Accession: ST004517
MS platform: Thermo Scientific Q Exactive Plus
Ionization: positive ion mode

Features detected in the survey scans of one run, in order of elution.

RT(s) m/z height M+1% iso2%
94 783.311 1.6e6 36 12
94 800.338 1.4e6 41 12
94 212.103 6.6e5 - -
95 294.154 2.3e6 15 -
95 176.037 1.5e6 - -
95 436.192 5.7e5 21 -
95 765.301 5.4e5 35 -
95 190.071 5.1e5 - -
95 132.115 4.5e5 - -
96 603.248 6.3e5 31 -
96 914.406 3.1e6 38 13
96 204.123 1.1e6 - -
96 87.093 7.1e5 - -
96 217.154 5.0e5 - -
97 261.144 1.7e6 13 -
97 160.097 4.8e5 - -
97 207.080 4.5e5 - -
98 268.104 2.9e6 11 -
98 220.118 2.9e6 13 -
98 133.099 2.4e6 - -
98 234.133 6.6e5 - -
98 442.228 5.5e5 23 -
99 153.066 1.5e6 - -
99 133.108 4.9e5 - -
100 253.067 5.3e5 - -
102 253.093 1.1e6 10 -
103 182.067 1.4e6 6 -
103 505.178 6.0e5 22 -
104 184.060 1.0e6 8 -
105 88.076 4.5e6 - -
105 215.139 2.5e6 11 -
105 203.139 6.4e5 8 -
105 98.512 2.4e6 - -
106 264.144 2.6e6 12 2
107 246.134 5.2e5 11 -
107 240.180 5.7e5 - -
109 196.154 3.5e6 8 -
109 151.097 4.3e6 6 -
109 168.123 1.3e6 6 -
110 89.060 5.5e5 - -
111 210.134 5.2e5 - -
114 254.161 3.3e6 11 -
114 153.041 3.0e6 5 -
115 113.964 1.3e6 - -
116 114.091 3.9e6 - -
117 100.076 3.4e6 - -
117 275.124 9.9e5 11 -
118 176.092 5.7e5 7 -
120 164.093 6.0e5 - -
121 423.197 5.4e5 22 -
124 204.087 9.1e5 8 -
124 286.140 2.0e6 12 -
124 143.070 1.7e6 - -
124 113.964 1.3e6 - -
125 331.197 4.9e5 14 -
126 88.074 1.2e6 - -
128 143.070 2.6e6 7 -
128 97.028 1.3e6 6 -
128 621.260 7.1e5 29 -
128 638.286 3.6e6 27 7
128 441.196 2.3e6 21 4
128 383.155 5.1e5 14 -
129 203.091 2.1e6 - -
129 85.029 1.2e6 4 -
130 185.081 7.7e5 10 -
134 279.144 5.4e5 - -
134 190.107 5.1e5 - -
136 222.160 1.1e6 12 -
136 539.208 1.1e6 24 6
137 111.584 1.1e6 - -
137 100.112 5.9e5 - -
137 173.128 5.2e5 10 -
138 476.233 8.5e5 24 -
138 217.155 1.5e6 11 -
142 100.072 1.1e6 - -
142 162.112 8.3e5 7 -
144 103.054 2.5e6 - -
144 167.056 1.2e6 - -
145 221.102 8.0e5 11 -
146 215.139 3.7e6 - -
146 786.338 1.7e6 39 9
147 643.241 7.8e5 - -
148 279.101 3.1e6 11 4
148 100.071 8.7e5 - -
151 166.079 1.3e6 - -
152 88.076 3.2e6 - -
152 145.133 1.1e6 - -
152 120.076 6.6e5 - -
154 100.072 2.6e6 - -
154 113.964 1.4e6 - -
154 105.070 6.7e5 14 -
156 624.286 1.4e6 33 10
156 481.189 1.3e6 23 -
156 91.054 1.1e6 - -
156 243.098 9.1e5 14 -
156 109.101 6.6e5 - -
156 117.054 5.1e5 - -
157 118.086 4.2e6 - -
157 265.079 4.6e5 - -
158 265.155 1.2e6 16 -
